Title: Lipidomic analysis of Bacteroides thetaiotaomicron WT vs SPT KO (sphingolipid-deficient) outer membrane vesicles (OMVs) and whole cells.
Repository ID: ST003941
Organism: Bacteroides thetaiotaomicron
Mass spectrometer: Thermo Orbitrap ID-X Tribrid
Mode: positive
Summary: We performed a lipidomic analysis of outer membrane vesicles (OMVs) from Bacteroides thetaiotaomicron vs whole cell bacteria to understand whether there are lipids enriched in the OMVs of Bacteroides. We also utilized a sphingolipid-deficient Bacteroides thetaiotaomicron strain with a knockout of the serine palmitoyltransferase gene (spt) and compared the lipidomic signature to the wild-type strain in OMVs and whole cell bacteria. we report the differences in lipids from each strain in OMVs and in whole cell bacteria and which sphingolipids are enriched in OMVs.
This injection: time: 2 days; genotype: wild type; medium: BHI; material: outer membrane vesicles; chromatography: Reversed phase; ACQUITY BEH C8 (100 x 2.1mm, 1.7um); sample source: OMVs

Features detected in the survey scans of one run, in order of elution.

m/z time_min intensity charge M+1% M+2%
846.412 8.24 9.7e4 1 46 -
637.515 8.24 8.9e4 - - -
1043.930 8.24 8.8e4 1 51 -
1148.051 8.24 8.3e4 1 81 29
1116.972 8.25 6.4e4 1 85 -
629.602 8.25 5.6e4 - - -
967.757 8.26 7.3e4 - - -
443.281 8.27 5.2e4 - - -
576.499 8.28 1.7e5 1 42 -
1093.899 8.28 1.2e5 1 86 26
626.216 8.28 1.0e5 1 52 -
668.619 8.28 9.7e4 1 43 -
840.596 8.28 5.6e4 1 51 -
611.420 8.29 8.4e4 1 40 -
544.494 8.29 5.2e4 - - -
285.242 8.30 2.9e5 1 21 -
597.404 8.30 1.4e5 1 37 -
638.608 8.30 5.6e4 1 59 -
1042.923 8.30 5.5e4 - - -
625.515 8.30 1.9e5 1 38 -
520.436 8.30 1.2e5 1 40 -
665.392 8.30 7.5e4 1 39 -
603.421 8.30 5.5e4 1 42 -
608.502 8.31 3.0e5 1 39 -
840.460 8.31 7.4e4 1 54 -
804.489 8.31 6.7e4 1 35 -
679.407 8.31 6.0e4 - - -
654.498 8.32 3.3e5 1 39 8
628.599 8.32 2.2e5 1 40 -
722.486 8.32 1.9e5 1 43 -
668.514 8.32 1.9e5 1 46 -
736.502 8.32 1.1e5 1 32 -
660.515 8.32 9.8e4 1 42 -
790.473 8.32 8.6e4 1 50 -
826.445 8.32 7.6e4 1 45 -
798.472 8.32 7.3e4 - - -
1140.084 8.32 5.7e4 1 82 -
551.504 8.32 5.3e4 - - -
680.547 8.32 3.9e5 1 55 12
313.274 8.32 2.9e5 1 20 -
